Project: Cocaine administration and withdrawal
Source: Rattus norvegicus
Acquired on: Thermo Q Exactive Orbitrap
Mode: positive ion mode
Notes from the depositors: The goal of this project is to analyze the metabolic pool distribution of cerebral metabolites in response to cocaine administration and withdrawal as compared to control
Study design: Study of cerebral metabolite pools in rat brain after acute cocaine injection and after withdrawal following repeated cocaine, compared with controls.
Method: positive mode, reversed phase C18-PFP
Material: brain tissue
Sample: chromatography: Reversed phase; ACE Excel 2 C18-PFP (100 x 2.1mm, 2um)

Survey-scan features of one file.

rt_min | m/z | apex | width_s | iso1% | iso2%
3.10 | 636.0 | 4.6e4 | 4 | - | -
3.10 | 859.4 | 4.3e4 | 7 | - | -
3.10 | 858.2 | 3.5e4 | 5 | 77 | -
3.10 | 833.4 | 3.0e4 | 7 | - | -
3.11 | 753.2 | 1.4e5 | 4 | - | -
3.11 | 774.7 | 1.4e5 | 4 | - | -
3.11 | 877.7 | 9.2e4 | 3 | - | -
3.11 | 620.1 | 7.0e4 | 1 | - | -
3.11 | 791.6 | 4.5e4 | 3 | - | -
3.11 | 853.1 | 4.4e4 | 4 | - | -
3.11 | 642.0 | 3.9e4 | 3 | - | -
3.11 | 652.6 | 3.9e4 | 5 | - | -
3.11 | 957.7 | 3.7e4 | 2 | - | -
3.11 | 807.8 | 3.3e4 | 3 | - | -
3.11 | 697.2 | 3.1e4 | 4 | - | -
3.11 | 827.0 | 9.0e4 | 3 | - | -
3.11 | 877.0 | 7.4e4 | 4 | 69 | -
3.11 | 975.8 | 6.8e4 | 3 | - | -
3.11 | 785.2 | 6.3e4 | 6 | - | -
3.11 | 852.5 | 6.2e4 | 3 | - | -
3.11 | 156.1 | 6.0e4 | 2 | - | -
3.11 | 853.6 | 5.8e4 | 4 | - | -
3.11 | 802.0 | 5.6e4 | 4 | - | -
3.11 | 929.2 | 5.3e4 | 2 | - | -
3.11 | 645.3 | 4.7e4 | 4 | - | -
3.11 | 750.8 | 4.7e4 | 2 | - | -
3.11 | 879.6 | 4.6e4 | 2 | 68 | -
3.11 | 636.6 | 4.5e4 | 2 | - | -
3.11 | 621.5 | 4.0e4 | 4 | - | -
3.11 | 638.2 | 3.9e4 | 4 | - | -
3.11 | 834.7 | 3.8e4 | 5 | - | -
3.11 | 273.3 | 3.7e4 | 2 | - | -
3.11 | 838.7 | 3.4e4 | 6 | - | -
3.11 | 985.6 | 3.3e4 | 3 | - | -
3.11 | 841.9 | 3.3e4 | 6 | - | -
3.11 | 989.7 | 3.3e4 | 5 | - | -
3.11 | 277.2 | 3.2e4 | 6 | - | -
3.12 | 449.8 | 1.4e5 | 2 | 31 | -
3.12 | 763.1 | 1.1e5 | 3 | - | -
3.12 | 629.0 | 9.6e4 | 2 | - | -
3.12 | 378.2 | 8.2e4 | 4 | 30 | -
3.12 | 171.0 | 8.0e4 | 3 | - | -
3.12 | 138.2 | 8.0e4 | 3 | - | -
3.12 | 829.4 | 6.4e4 | 5 | - | -
3.12 | 798.4 | 6.4e4 | 3 | - | -
3.12 | 654.1 | 6.2e4 | 4 | - | -
3.12 | 173.0 | 6.0e4 | 26 | - | -
3.12 | 659.8 | 5.3e4 | 4 | - | -
3.12 | 738.0 | 5.3e4 | 5 | - | -
3.12 | 832.9 | 4.9e4 | 4 | - | -
3.12 | 629.5 | 4.9e4 | 4 | - | -
3.12 | 643.2 | 4.9e4 | 7 | - | -
3.12 | 805.1 | 4.6e4 | 2 | - | -
3.12 | 693.8 | 4.6e4 | 2 | - | -
3.12 | 734.3 | 4.4e4 | 4 | - | -
3.12 | 638.8 | 4.1e4 | 3 | - | -
3.12 | 681.3 | 4.0e4 | 4 | - | -
3.12 | 916.8 | 4.0e4 | 2 | - | -
3.12 | 703.7 | 3.6e4 | 2 | - | -
3.12 | 745.4 | 3.4e4 | 4 | - | -
3.12 | 781.4 | 3.2e4 | 3 | - | -
3.12 | 689.5 | 3.0e4 | 8 | - | -
3.13 | 731.9 | 1.2e5 | 4 | - | -
3.13 | 855.7 | 1.1e5 | 5 | - | -
3.13 | 95.9 | 1.0e5 | 3 | - | -
3.13 | 786.0 | 9.9e4 | 3 | - | -
3.13 | 784.9 | 9.1e4 | 3 | - | -
3.13 | 449.1 | 7.9e4 | 2 | - | -
3.13 | 660.4 | 7.2e4 | 2 | 54 | -
3.13 | 639.1 | 6.1e4 | 5 | - | -
3.13 | 348.2 | 6.0e4 | 2 | - | -
3.13 | 656.0 | 5.8e4 | 3 | - | -
3.13 | 821.8 | 5.8e4 | 5 | - | -
3.13 | 994.0 | 5.2e4 | 3 | - | -
3.13 | 778.7 | 4.8e4 | 4 | - | -
3.13 | 968.1 | 4.7e4 | 5 | - | -
3.13 | 346.3 | 4.7e4 | 2 | - | -
3.13 | 712.2 | 4.5e4 | 2 | - | -
3.13 | 996.5 | 4.4e4 | 3 | - | -
3.13 | 617.8 | 4.4e4 | 4 | - | -
3.13 | 777.0 | 4.3e4 | 3 | - | -
3.13 | 917.7 | 4.3e4 | 3 | - | -
3.13 | 860.9 | 4.0e4 | 2 | 61 | -
3.13 | 792.9 | 3.7e4 | 4 | - | -
3.13 | 943.5 | 3.7e4 | 6 | - | -
3.13 | 780.5 | 3.6e4 | 6 | - | -
3.13 | 851.4 | 3.0e4 | 3 | - | -
3.13 | 726.7 | 1.2e5 | 4 | 42 | -
3.13 | 813.2 | 1.1e5 | 2 | - | -
3.13 | 968.8 | 1.0e5 | 3 | - | -
3.13 | 845.3 | 6.0e4 | 4 | 40 | -
3.13 | 779.9 | 6.0e4 | 2 | - | -
3.13 | 849.6 | 5.1e4 | 4 | 50 | -
3.13 | 741.5 | 4.8e4 | 3 | - | -
3.13 | 213.1 | 4.3e4 | 3 | - | -
3.13 | 304.2 | 4.0e4 | 2 | - | -
3.13 | 710.9 | 4.0e4 | 2 | - | -
3.13 | 858.5 | 4.0e4 | 3 | - | -
3.13 | 930.4 | 3.5e4 | 2 | - | -
3.13 | 677.0 | 3.3e4 | 7 | - | -
3.14 | 570.5 | 7.4e4 | 2 | - | -
3.14 | 188.1 | 4.9e4 | 4 | - | -
3.14 | 764.9 | 4.8e4 | 4 | - | -
3.14 | 670.8 | 4.7e4 | 3 | 54 | -
3.14 | 640.9 | 4.6e4 | 4 | - | -
3.14 | 731.4 | 4.2e4 | 3 | - | -
3.14 | 564.9 | 4.1e4 | 3 | - | -
3.14 | 868.4 | 4.1e4 | 3 | - | -
3.14 | 872.2 | 3.2e4 | 3 | - | -
3.14 | 925.9 | 1.0e5 | 2 | - | -
3.14 | 773.5 | 7.5e4 | 3 | - | -
3.14 | 836.3 | 6.6e4 | 6 | - | -
3.14 | 894.4 | 5.1e4 | 2 | - | -
3.14 | 781.9 | 4.9e4 | 2 | 63 | -
3.14 | 708.9 | 4.5e4 | 2 | - | -
3.14 | 728.2 | 4.1e4 | 6 | - | -
3.14 | 506.4 | 3.9e4 | 4 | - | -
3.14 | 567.5 | 3.8e4 | 2 | - | -
3.14 | 680.3 | 3.6e4 | 4 | - | -
3.14 | 844.3 | 3.5e4 | 2 | - | -
3.14 | 944.1 | 3.2e4 | 4 | - | -
3.14 | 851.7 | 3.1e4 | 3 | - | -
3.14 | 837.9 | 3.0e4 | 4 | - | -
3.14 | 871.1 | 3.0e4 | 2 | - | -
3.15 | 605.9 | 1.2e5 | 2 | - | -
3.15 | 760.1 | 6.9e4 | 4 | - | -
3.15 | 774.0 | 6.5e4 | 2 | - | -
3.15 | 908.1 | 6.1e4 | 3 | - | -
3.15 | 825.9 | 5.2e4 | 5 | - | -
3.15 | 610.1 | 5.2e4 | 2 | - | -
3.15 | 708.0 | 4.9e4 | 3 | - | -
3.15 | 789.9 | 4.5e4 | 2 | - | -
3.15 | 662.1 | 4.2e4 | 5 | - | -
3.15 | 860.4 | 4.0e4 | 5 | - | -
3.15 | 505.5 | 4.0e4 | 3 | - | -
3.15 | 791.2 | 3.5e4 | 3 | - | -
3.15 | 748.7 | 3.4e4 | 3 | - | -
3.15 | 963.3 | 3.0e4 | 4 | - | -
3.16 | 597.0 | 1.4e5 | 3 | 32 | -
3.16 | 770.6 | 8.3e4 | 3 | - | -
3.16 | 293.2 | 7.9e4 | 2 | 29 | -
3.16 | 767.1 | 6.1e4 | 2 | - | -
3.16 | 717.6 | 4.8e4 | 4 | - | -
3.16 | 594.4 | 4.3e4 | 2 | - | -
3.16 | 947.9 | 3.1e4 | 4 | - | -
3.17 | 908.9 | 1.1e5 | 3 | - | -
3.17 | 664.4 | 6.8e4 | 4 | - | -
3.17 | 754.3 | 5.7e4 | 3 | - | -
3.17 | 810.8 | 4.8e4 | 2 | - | -
3.17 | 966.8 | 4.7e4 | 2 | - | -
3.17 | 897.4 | 3.5e4 | 2 | - | -
3.17 | 905.6 | 3.2e4 | 3 | - | -
3.17 | 614.6 | 3.1e4 | 2 | - | -
3.17 | 772.5 | 3.1e4 | 6 | - | -
3.17 | 561.4 | 3.1e4 | 2 | - | -
3.17 | 249.2 | 8.2e4 | 3 | - | -
3.17 | 95.5 | 6.3e4 | 3 | - | -
3.17 | 748.1 | 4.7e4 | 8 | - | -
3.17 | 540.3 | 4.6e4 | 2 | - | -
3.17 | 172.2 | 4.6e4 | 13 | - | -
3.17 | 769.3 | 4.4e4 | 5 | - | -
3.17 | 89.4 | 4.4e4 | 3 | - | -
3.17 | 723.4 | 3.4e4 | 2 | - | -
3.17 | 756.1 | 3.0e4 | 2 | - | -
3.18 | 726.4 | 4.5e4 | 5 | - | -
3.18 | 705.5 | 3.9e4 | 2 | - | -
3.18 | 645.2 | 3.5e4 | 4 | - | -
3.18 | 690.7 | 3.1e4 | 4 | - | -
3.19 | 736.5 | 1.1e5 | 2 | - | -
3.19 | 753.6 | 9.9e4 | 6 | - | -
3.19 | 603.2 | 6.1e4 | 4 | - | -
3.19 | 982.2 | 4.5e4 | 3 | - | -
3.19 | 848.2 | 4.3e4 | 2 | - | -
3.19 | 690.4 | 3.5e4 | 2 | - | -
3.19 | 359.3 | 3.4e4 | 4 | - | -
3.19 | 525.4 | 3.2e4 | 2 | - | -
3.19 | 319.3 | 1.0e5 | 2 | 24 | -
3.19 | 661.6 | 8.4e4 | 3 | - | -
3.19 | 263.3 | 7.7e4 | 2 | 30 | -
3.19 | 839.2 | 6.1e4 | 4 | - | -
3.19 | 606.4 | 4.0e4 | 4 | - | -
3.20 | 839.8 | 4.9e4 | 4 | - | -
3.20 | 232.1 | 4.7e4 | 3 | - | -
3.20 | 912.4 | 4.4e4 | 5 | - | -
3.20 | 191.0 | 4.3e4 | 2 | - | -
3.20 | 820.9 | 4.1e4 | 5 | - | -
3.20 | 709.1 | 3.5e4 | 4 | - | -
3.20 | 972.7 | 3.0e4 | 10 | - | -
3.21 | 815.4 | 1.2e5 | 2 | - | -
3.21 | 816.4 | 1.2e5 | 2 | - | -
3.21 | 174.1 | 1.2e5 | 2 | - | -
3.21 | 792.4 | 7.3e4 | 4 | - | -
3.21 | 734.7 | 4.9e4 | 4 | - | -
3.21 | 362.2 | 4.9e4 | 2 | - | -
3.21 | 361.2 | 3.4e4 | 3 | - | -
3.21 | 963.8 | 3.2e4 | 12 | - | -
3.21 | 765.1 | 3.0e4 | 3 | - | -
3.21 | 879.8 | 3.0e4 | 5 | 84 | -
3.21 | 791.8 | 1.3e5 | 2 | - | -
3.21 | 583.4 | 1.0e5 | 3 | - | -
3.21 | 901.4 | 9.8e4 | 3 | - | -
3.21 | 587.8 | 6.1e4 | 3 | 53 | -
3.21 | 947.4 | 5.9e4 | 2 | 69 | 29
3.21 | 874.3 | 4.9e4 | 3 | 49 | -
3.21 | 724.9 | 3.8e4 | 3 | - | -
3.21 | 881.7 | 3.6e4 | 6 | - | -
3.21 | 928.5 | 3.5e4 | 4 | - | -
3.21 | 755.8 | 3.2e4 | 4 | - | -
3.22 | 771.1 | 6.6e4 | 4 | - | -
3.22 | 907.6 | 5.0e4 | 4 | - | -
3.22 | 917.2 | 4.5e4 | 3 | - | -
3.22 | 936.6 | 3.9e4 | 4 | - | -
3.23 | 721.2 | 1.1e5 | 3 | - | -
3.23 | 698.0 | 8.5e4 | 3 | 29 | -
3.23 | 808.9 | 6.9e4 | 2 | - | -
3.23 | 809.7 | 6.5e4 | 2 | 74 | -
3.23 | 941.1 | 5.6e4 | 4 | - | -
3.23 | 495.2 | 5.4e4 | 2 | - | -
3.23 | 604.4 | 5.2e4 | 2 | 40 | -
3.23 | 938.7 | 4.9e4 | 3 | 69 | -
3.23 | 496.2 | 4.2e4 | 2 | - | -
3.23 | 816.9 | 4.2e4 | 3 | 60 | -
3.23 | 729.7 | 4.1e4 | 3 | - | -
3.23 | 727.8 | 3.7e4 | 2 | - | -
3.23 | 779.3 | 3.3e4 | 4 | - | -
3.23 | 95.8 | 1.2e5 | 4 | - | -
3.23 | 704.5 | 8.6e4 | 2 | 28 | -
3.23 | 705.9 | 6.6e4 | 3 | 32 | -
3.23 | 911.6 | 6.5e4 | 4 | 78 | -
3.23 | 162.0 | 6.2e4 | 32 | - | -
3.23 | 714.6 | 5.7e4 | 2 | - | -
3.23 | 758.2 | 4.8e4 | 5 | - | -
3.23 | 250.1 | 4.5e4 | 3 | - | -
3.23 | 941.5 | 4.3e4 | 2 | 57 | -
3.23 | 931.2 | 4.1e4 | 2 | 64 | -
3.23 | 513.9 | 3.9e4 | 3 | - | -
3.23 | 709.9 | 3.5e4 | 4 | - | -
3.23 | 128.2 | 3.3e4 | 37 | - | -
3.24 | 762.4 | 8.2e4 | 2 | - | -
3.24 | 723.7 | 5.5e4 | 6 | - | -
3.24 | 939.2 | 4.9e4 | 2 | 77 | -
3.24 | 900.6 | 3.7e4 | 3 | - | -
3.24 | 648.5 | 3.3e4 | 2 | - | -
3.24 | 316.3 | 3.2e4 | 2 | - | -
3.24 | 606.8 | 3.1e4 | 4 | - | -
3.25 | 315.2 | 6.6e4 | 2 | - | -
3.25 | 638.5 | 6.0e4 | 2 | 45 | -
3.25 | 813.3 | 4.4e4 | 8 | - | -
3.25 | 906.6 | 4.2e4 | 4 | - | -
3.25 | 775.4 | 3.7e4 | 4 | - | -
3.25 | 923.6 | 3.5e4 | 2 | - | -
3.25 | 550.3 | 3.5e4 | 4 | - | -
3.25 | 228.2 | 3.3e4 | 4 | - | -
3.25 | 922.4 | 3.0e4 | 4 | - | -
3.25 | 714.3 | 8.9e4 | 1 | - | -
3.25 | 633.2 | 7.2e4 | 2 | - | -
3.25 | 994.0 | 7.1e4 | 2 | - | -
3.25 | 746.6 | 6.4e4 | 3 | - | -
3.25 | 726.9 | 6.2e4 | 5 | - | -
3.25 | 723.3 | 4.2e4 | 3 | - | -
3.25 | 904.4 | 3.8e4 | 8 | - | -
3.25 | 698.4 | 3.7e4 | 2 | 45 | -
3.25 | 328.3 | 3.5e4 | 3 | - | -
3.26 | 791.1 | 9.1e4 | 2 | - | -
3.26 | 194.1 | 8.5e4 | 2 | - | -
3.26 | 745.9 | 5.8e4 | 2 | - | -
3.26 | 840.3 | 4.3e4 | 4 | 62 | -
3.26 | 177.0 | 4.3e4 | 8 | - | -
3.26 | 897.2 | 4.0e4 | 3 | - | -
3.26 | 263.3 | 3.5e4 | 6 | - | -
3.26 | 641.7 | 3.3e4 | 3 | - | -
3.26 | 908.5 | 3.3e4 | 7 | - | -
3.26 | 761.3 | 3.2e4 | 5 | - | -
3.27 | 860.7 | 1.4e5 | 2 | - | -
3.27 | 753.3 | 1.2e5 | 2 | - | -
3.27 | 184.1 | 8.0e4 | 2 | - | -
3.27 | 247.2 | 4.2e4 | 2 | - | -
3.27 | 964.5 | 3.7e4 | 6 | - | -
3.27 | 300.2 | 3.5e4 | 3 | - | -
3.27 | 248.0 | 1.1e5 | 2 | - | -
3.27 | 299.1 | 5.2e4 | 2 | - | -
3.27 | 688.6 | 3.9e4 | 5 | 70 | -
3.28 | 903.3 | 8.9e4 | 2 | - | -
3.28 | 213.1 | 4.7e4 | 6 | - | -
3.28 | 291.2 | 3.2e4 | 3 | - | -
3.28 | 253.2 | 3.1e4 | 2 | - | -
3.29 | 730.9 | 6.9e4 | 2 | - | -
3.29 | 901.1 | 6.4e4 | 2 | - | -
3.29 | 731.8 | 5.5e4 | 3 | 64 | -
3.29 | 275.3 | 4.3e4 | 3 | - | -
3.29 | 262.2 | 8.3e4 | 2 | - | -
3.29 | 303.3 | 7.9e4 | 2 | - | -
3.29 | 946.4 | 4.8e4 | 3 | - | -
3.29 | 759.2 | 4.0e4 | 9 | - | -
3.29 | 764.0 | 3.9e4 | 4 | - | -
3.29 | 894.0 | 3.9e4 | 2 | 63 | -
3.30 | 797.9 | 1.3e5 | 2 | - | -
3.30 | 218.2 | 8.0e4 | 2 | - | -
3.30 | 743.8 | 7.4e4 | 3 | 55 | -
3.30 | 917.8 | 4.3e4 | 3 | - | -
3.30 | 894.4 | 3.7e4 | 3 | 65 | -
3.30 | 765.0 | 3.4e4 | 4 | - | -
3.30 | 760.0 | 3.2e4 | 6 | - | -
3.31 | 638.7 | 1.3e5 | 3 | - | -
3.31 | 799.3 | 4.9e4 | 2 | - | -
3.31 | 880.9 | 3.6e4 | 5 | - | -
3.31 | 278.0 | 9.9e4 | 2 | - | -
3.31 | 762.0 | 4.3e4 | 3 | - | -
3.31 | 462.4 | 3.3e4 | 2 | - | -
3.31 | 463.4 | 3.2e4 | 2 | - | -
3.32 | 769.2 | 7.9e4 | 3 | - | -
3.32 | 214.0 | 6.3e4 | 5 | - | -
3.32 | 918.3 | 6.3e4 | 5 | - | -
3.32 | 913.6 | 6.0e4 | 4 | - | -
3.32 | 141.2 | 4.3e4 | 33 | - | -
3.32 | 727.4 | 4.2e4 | 2 | - | -
3.32 | 333.2 | 3.5e4 | 2 | - | -
3.33 | 150.3 | 1.4e5 | 2 | - | -
3.33 | 914.0 | 8.1e4 | 3 | 30 | -
3.33 | 280.1 | 6.1e4 | 2 | - | -
3.33 | 635.9 | 9.8e4 | 3 | 21 | -
3.34 | 197.1 | 1.1e5 | 4 | - | -
3.34 | 819.4 | 3.9e4 | 2 | - | -
3.34 | 350.2 | 3.3e4 | 4 | - | -
3.34 | 594.4 | 3.3e4 | 3 | - | -
3.35 | 924.3 | 1.1e5 | 3 | - | -
3.35 | 702.7 | 6.7e4 | 2 | 24 | -
3.35 | 813.8 | 6.6e4 | 3 | 45 | -
3.35 | 963.1 | 4.7e4 | 3 | - | -
3.35 | 192.1 | 4.7e4 | 3 | - | -
3.35 | 175.0 | 4.3e4 | 17 | - | -
3.35 | 707.2 | 4.1e4 | 2 | 54 | -
3.35 | 967.4 | 3.9e4 | 4 | - | -
3.35 | 926.2 | 3.5e4 | 4 | - | -
3.35 | 343.1 | 3.2e4 | 2 | - | -
3.35 | 317.3 | 3.2e4 | 2 | - | -
3.36 | 788.7 | 4.7e4 | 2 | 72 | -
3.36 | 787.4 | 4.2e4 | 5 | - | -
3.36 | 378.1 | 3.8e4 | 3 | - | -
3.36 | 97.9 | 3.6e4 | 16 | - | -
3.36 | 818.6 | 3.2e4 | 11 | - | -
3.36 | 792.9 | 3.2e4 | 2 | - | -
3.36 | 99.2 | 3.1e4 | 12 | - | -
3.36 | 377.2 | 6.9e4 | 2 | - | -
3.36 | 155.1 | 4.3e4 | 31 | - | -
3.36 | 376.2 | 3.6e4 | 2 | - | -
3.36 | 804.3 | 3.4e4 | 4 | - | -
3.37 | 948.3 | 1.0e5 | 2 | 44 | -
3.37 | 839.6 | 9.5e4 | 2 | 54 | -
3.37 | 859.8 | 7.5e4 | 2 | 77 | -
3.37 | 645.1 | 6.4e4 | 2 | - | -
3.37 | 475.2 | 4.9e4 | 3 | - | -
3.37 | 841.2 | 4.8e4 | 2 | - | -
3.37 | 483.1 | 4.4e4 | 1 | - | -
3.37 | 757.8 | 3.3e4 | 2 | - | -
3.37 | 878.2 | 3.3e4 | 3 | - | -
3.37 | 718.3 | 3.1e4 | 3 | - | -
3.38 | 859.3 | 3.5e4 | 3 | - | -
3.38 | 897.5 | 3.2e4 | 5 | - | -
3.38 | 895.8 | 5.7e4 | 3 | - | -
3.38 | 874.5 | 4.7e4 | 2 | 72 | -
3.38 | 777.5 | 4.2e4 | 2 | 68 | -
3.38 | 292.2 | 3.7e4 | 2 | - | -
3.39 | 184.2 | 1.1e5 | 2 | - | -
3.39 | 244.2 | 4.3e4 | 2 | - | -
3.39 | 757.1 | 3.6e4 | 5 | 62 | -
3.39 | 975.7 | 3.2e4 | 4 | - | -
3.40 | 898.1 | 3.5e4 | 5 | 77 | -
3.40 | 791.3 | 3.3e4 | 4 | - | -
3.40 | 846.9 | 3.2e4 | 3 | - | -
3.40 | 945.2 | 3.2e4 | 2 | - | -
3.40 | 887.2 | 3.1e4 | 3 | - | -
3.40 | 377.2 | 6.0e4 | 2 | - | -
3.40 | 355.2 | 4.5e4 | 2 | - | -
3.40 | 885.2 | 4.3e4 | 4 | - | -
3.40 | 739.7 | 4.1e4 | 3 | - | -
3.40 | 986.0 | 3.3e4 | 2 | 58 | -
3.40 | 849.7 | 3.0e4 | 5 | - | -
3.41 | 264.0 | 1.3e5 | 2 | - | -
3.41 | 277.2 | 4.2e4 | 2 | - | -
3.41 | 644.5 | 3.6e4 | 3 | - | -
3.41 | 829.1 | 3.1e4 | 4 | - | -
3.41 | 226.3 | 3.1e4 | 5 | - | -
3.42 | 469.2 | 7.0e4 | 4 | - | -
3.42 | 221.1 | 6.0e4 | 3 | - | -
3.42 | 372.2 | 3.8e4 | 3 | - | -
3.42 | 475.4 | 1.5e5 | 2 | 36 | 10
3.42 | 923.2 | 4.7e4 | 2 | - | -
3.42 | 638.4 | 3.3e4 | 2 | - | -
3.43 | 918.6 | 6.6e4 | 2 | - | -
3.43 | 208.2 | 6.0e4 | 2 | - | -
3.43 | 328.2 | 3.1e4 | 4 | - | -
3.44 | 945.7 | 3.2e4 | 2 | - | -
3.44 | 258.1 | 4.6e4 | 3 | - | -
3.45 | 870.3 | 8.5e4 | 3 | 49 | -
3.45 | 335.9 | 7.2e4 | 2 | - | -
3.45 | 318.2 | 4.3e4 | 2 | - | -
3.45 | 968.5 | 3.2e4 | 4 | - | -
3.45 | 321.4 | 3.1e4 | 2 | - | -
3.46 | 130.2 | 1.2e5 | 2 | - | -
